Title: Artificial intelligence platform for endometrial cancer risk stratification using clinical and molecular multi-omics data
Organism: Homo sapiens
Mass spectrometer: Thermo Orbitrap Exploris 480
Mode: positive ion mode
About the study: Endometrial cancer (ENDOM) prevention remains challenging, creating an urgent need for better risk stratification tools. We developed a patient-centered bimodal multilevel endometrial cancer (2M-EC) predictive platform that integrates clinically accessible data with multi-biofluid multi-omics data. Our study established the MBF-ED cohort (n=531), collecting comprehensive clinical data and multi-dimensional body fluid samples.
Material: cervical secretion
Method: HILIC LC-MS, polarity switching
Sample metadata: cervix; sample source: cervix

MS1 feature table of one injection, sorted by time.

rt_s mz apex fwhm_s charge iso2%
94 254.248 6.4e5 9 - -
94 276.181 6.4e5 17 - -
94 481.262 6.3e5 12 - -
94 254.212 5.1e5 13 - -
94 272.259 4.5e5 4 - -
94 89.843 3.6e5 11 - -
94 86.097 3.4e5 18 - -
94 362.277 2.9e5 5 - -
94 98.071 2.6e5 6 - -
94 398.435 1.7e6 7 1 -
94 497.235 1.4e6 12 - -
94 459.280 1.1e6 15 - -
94 504.337 4.2e5 11 - -
94 554.866 3.7e5 9 - -
94 292.181 3.7e5 7 - -
94 170.118 2.9e5 12 - -
94 708.455 2.9e5 5 - -
94 80.503 2.6e5 7 - -
94 101.071 2.6e5 7 - -
94 591.359 2.5e5 6 - -
94 90.055 2.4e5 5 - -
94 87.055 2.4e5 12 - -
95 478.322 1.3e6 4 1 -
95 722.511 7.5e5 13 - -
95 755.574 4.4e5 8 - -
95 847.544 3.5e5 9 - -
96 242.284 1.8e6 8 - -
96 621.770 8.2e5 11 - -
96 762.482 6.7e5 10 - -
96 839.633 5.2e5 11 - -
96 547.333 4.3e5 10 - -
96 530.287 4.3e5 4 - -
96 89.731 2.9e5 7 - -
96 318.315 1.2e6 4 - -
96 828.551 1.1e6 11 1 -
96 755.531 8.9e5 14 2 -
96 404.225 8.9e5 13 - -
96 848.556 7.1e5 15 1 -
96 426.270 6.3e5 10 - -
96 89.619 6.0e5 12 - -
